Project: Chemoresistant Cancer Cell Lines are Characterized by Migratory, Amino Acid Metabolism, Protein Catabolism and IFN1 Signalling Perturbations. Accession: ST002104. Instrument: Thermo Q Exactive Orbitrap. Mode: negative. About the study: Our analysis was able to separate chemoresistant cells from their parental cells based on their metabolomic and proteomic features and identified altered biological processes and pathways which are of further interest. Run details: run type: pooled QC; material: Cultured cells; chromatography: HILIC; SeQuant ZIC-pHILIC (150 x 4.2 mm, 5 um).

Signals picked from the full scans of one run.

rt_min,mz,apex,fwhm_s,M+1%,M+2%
13.99,156.9427,3.8e5,81,-,-
14.00,212.7997,8.7e5,22,-,-
14.02,228.0636,5.7e5,16,-,-
14.03,131.0347,1.5e6,12,-,-
14.05,214.7975,1.2e6,23,-,-
14.05,738.7576,6.0e5,17,-,-
14.06,621.8134,3.8e5,17,-,-
14.08,216.7949,8.9e5,20,-,-
14.09,515.8493,8.5e5,17,-,-
14.11,94.9803,2.0e6,135,-,-
14.11,304.0466,8.8e5,20,-,-
14.11,164.9638,6.4e5,21,-,-
14.11,101.9888,6.3e5,37,-,-
14.11,599.8314,4.5e5,15,-,-
14.12,526.8317,8.7e5,8,-,-
14.12,207.9528,7.1e5,27,-,-
14.12,102.9896,5.8e5,30,-,-
14.12,303.9081,5.7e5,18,-,-
14.12,123.9706,5.5e5,33,-,-
14.12,178.8147,5.4e5,68,-,-
14.12,146.9793,4.3e5,29,-,-
14.12,228.9127,3.8e5,10,-,-
14.14,348.3867,1.9e6,17,-,-
14.14,453.8489,1.2e6,15,-,-
14.14,524.8674,9.6e5,24,-,-
14.14,218.0665,9.4e5,10,-,-
14.14,537.8309,6.3e5,15,-,-
14.14,610.8193,6.2e5,32,-,-
14.14,601.8044,4.7e5,16,-,-
14.14,614.7996,4.3e5,27,-,-
14.15,314.8993,1.9e6,20,-,-
14.15,473.8581,1.2e6,20,-,-
14.15,685.7765,7.1e5,17,-,-
14.15,654.7862,4.9e5,20,-,-
14.17,401.3682,1.3e6,16,-,-
14.17,402.8701,9.7e5,23,-,-
14.17,420.8757,9.4e5,18,-,-
14.17,665.7765,8.9e5,12,-,-
14.17,485.8525,5.2e5,27,-,-
14.17,694.8043,5.1e5,9,-,-
14.17,326.0282,4.1e5,11,-,-
14.18,282.0647,2.8e6,21,15,-
14.18,336.8954,2.4e6,24,-,-
14.18,389.8760,2.3e6,20,-,-
14.18,296.9063,8.6e5,32,-,-
14.18,325.9032,8.2e5,24,-,-
14.18,632.7959,6.9e5,14,-,-
14.18,771.7414,5.4e5,18,-,-
14.18,844.7230,4.1e5,5,-,-
14.18,344.8775,4.1e5,10,-,-
14.18,451.8762,4.0e5,20,-,-
14.20,145.9833,3.5e6,40,-,-
14.20,189.9423,2.0e6,35,-,-
14.20,162.9739,4.3e5,6,-,-
14.21,579.8128,1.2e6,12,-,-
14.21,368.3824,1.0e6,20,69,-
14.21,526.8380,9.8e5,16,-,-
14.21,557.8399,8.2e5,12,-,-
14.21,186.9718,6.6e5,24,-,-
14.21,630.8315,4.2e5,24,-,-
14.21,409.8851,4.2e5,17,-,-
14.23,930.6878,1.9e6,20,-,-
14.23,431.8670,1.5e6,20,-,-
14.23,568.8310,1.5e6,20,-,-
14.23,190.9432,1.0e6,32,-,-
14.23,559.8127,9.5e5,19,-,-
14.23,495.8401,6.6e5,10,-,-
14.23,674.7954,5.9e5,14,-,-
14.23,192.0251,5.3e5,5,-,-
14.24,214.0328,1.6e6,14,-,-
14.24,908.7047,9.6e5,18,-,-
14.24,1014.6702,8.5e5,18,-,-
14.24,234.9805,5.5e5,32,-,-
14.24,168.9612,4.9e5,34,-,-
14.24,441.8894,4.8e5,26,-,-
14.24,696.7756,4.6e5,19,-,-
14.24,208.9536,4.6e5,32,-,-
14.26,462.8672,3.1e6,24,-,-
14.26,170.0431,2.1e6,17,-,-
14.26,236.7584,1.8e6,11,-,-
14.26,246.9418,1.3e6,29,-,-
14.26,254.0252,8.1e5,12,-,-
14.26,1036.6513,7.0e5,18,-,-
14.26,202.9521,5.7e5,21,-,-
14.26,486.8531,4.4e5,24,-,-
14.26,424.4074,4.1e5,10,-,-
14.26,124.9714,3.8e5,17,-,-
14.27,718.7589,2.4e6,22,-,-
14.27,124.0013,1.1e6,52,-,-
14.27,185.9708,7.8e5,30,-,-
14.27,238.7559,4.2e5,8,-,-
14.27,758.7541,4.0e5,9,-,-
14.27,780.7574,3.8e5,11,-,-
14.29,250.9392,2.5e6,32,-,-
14.29,590.8131,1.9e6,22,-,-
14.29,96.9878,1.3e6,25,-,-
14.29,802.7408,1.0e6,15,-,-
14.29,479.9073,6.7e5,8,-,-
14.29,441.8625,6.6e5,25,-,-
14.29,295.4046,6.4e5,24,-,-
14.29,886.7235,5.9e5,9,-,-
14.29,229.7902,4.7e5,9,-,-
14.29,388.8863,4.4e5,13,-,-
14.29,418.9009,4.4e5,18,-,-
14.30,127.8970,2.9e6,20,-,-
14.30,229.9347,2.4e6,34,-,-
14.30,230.9356,1.5e6,37,-,-
14.30,1098.6497,5.9e5,16,-,-
14.30,574.8796,5.3e5,5,-,-
14.30,510.9069,3.9e5,5,-,-
14.32,652.7862,8.7e5,12,-,-
14.32,437.9162,8.0e5,12,-,-
14.32,165.0400,6.5e5,14,-,-
14.32,382.4186,6.1e5,9,-,-
14.32,575.8994,5.2e5,9,-,-
14.32,150.9620,5.2e5,39,-,-
14.32,406.9159,4.9e5,13,-,-
14.32,366.9046,4.4e5,5,-,-
14.32,615.9153,4.4e5,9,-,-
14.32,413.4169,4.2e5,10,-,-
14.33,447.9540,2.9e6,13,-,-
14.33,531.9356,1.3e6,12,-,-
14.33,504.8549,7.8e5,26,-,-
14.33,664.9125,6.9e5,4,-,-
14.33,693.7899,5.6e5,5,-,-
14.33,168.9726,4.2e5,34,-,-
14.33,134.8481,4.0e5,17,-,-
14.35,363.9729,2.5e6,11,-,-
14.35,131.0347,2.0e6,16,-,-
14.35,553.9158,1.8e6,12,-,-
14.35,469.9356,1.7e6,12,-,-
14.35,354.9238,1.2e6,14,-,-
14.35,659.8789,7.1e5,11,-,-
14.35,516.9567,5.4e5,6,-,-
14.35,521.8984,5.3e5,11,-,-
14.35,134.8794,4.9e5,14,-,-
14.36,381.9834,2.3e6,11,-,-
14.36,341.9922,2.2e6,10,-,-
14.36,236.0260,2.0e6,12,-,-
14.36,425.9728,1.4e6,9,-,-
14.36,190.9546,1.1e6,16,-,-
14.36,558.9478,9.6e5,12,-,-
14.36,498.9271,7.3e5,10,-,-
14.36,403.9896,6.3e5,10,-,-
14.36,482.8699,5.3e5,17,-,-
14.36,270.9419,5.3e5,25,-,-
14.36,542.8909,5.1e5,8,-,-
14.36,686.8941,5.1e5,8,-,-
14.36,527.9486,4.8e5,7,-,-
14.36,202.0414,4.8e5,25,-,-
14.36,132.8814,4.7e5,10,-,-
14.36,362.8910,4.2e5,34,-,-
14.36,190.0089,4.2e5,23,-,-
14.36,487.9714,3.9e5,5,-,-
14.36,438.9063,3.8e5,14,-,-
14.38,214.0441,2.7e6,12,-,-
14.38,290.9446,1.6e6,15,-,-
14.38,474.9655,1.5e6,11,-,-
14.38,320.0084,1.1e6,11,-,-
14.38,403.9642,1.1e6,13,-,-
14.38,436.9264,9.7e5,12,-,-
14.38,142.0198,8.3e5,11,-,-
14.38,300.9523,7.0e5,14,-,-
14.38,588.8341,6.8e5,11,-,-
14.38,245.0012,5.4e5,12,-,-
14.38,170.0543,5.4e5,11,-,-
14.38,283.1135,4.9e5,10,-,-
14.38,316.0014,4.4e5,13,-,-
14.38,152.9778,4.4e5,14,-,-
14.39,376.9057,2.1e6,13,-,-
14.39,414.9448,1.6e6,15,-,-
14.39,390.9839,1.5e6,11,-,-
14.39,246.9808,9.4e5,15,-,-
14.39,210.0377,8.2e5,12,-,-
14.39,87.0085,7.8e5,15,-,-
14.39,430.8777,7.7e5,18,-,-
14.39,324.9134,7.7e5,15,-,-
14.39,412.9655,6.4e5,13,-,-
14.39,216.9703,6.1e5,23,-,-
14.39,354.0887,5.8e5,9,-,-
14.39,224.0648,5.5e5,7,-,-
14.39,267.0093,5.5e5,17,-,-
14.39,266.9835,5.1e5,11,-,-
14.39,642.9306,4.9e5,10,-,-
14.39,426.9252,4.7e5,12,-,-
14.39,485.9569,4.5e5,9,-,-
14.39,192.0264,4.4e5,13,-,-
14.39,458.9084,4.0e5,10,-,-
14.39,343.8781,3.9e5,14,-,-
14.39,522.0523,3.9e5,7,-,-
14.39,571.0470,3.9e5,6,-,-
14.41,125.9931,1.9e6,11,-,-
14.41,310.1267,1.6e6,9,-,-
14.41,212.0648,1.4e6,8,-,-
14.41,307.0018,1.3e6,16,-,-
14.41,218.9493,1.3e6,16,-,-
14.41,332.1074,9.2e5,8,-,-
14.41,496.9478,8.8e5,13,-,-
14.41,369.0017,8.2e5,10,-,-
14.41,580.9295,7.9e5,15,-,-
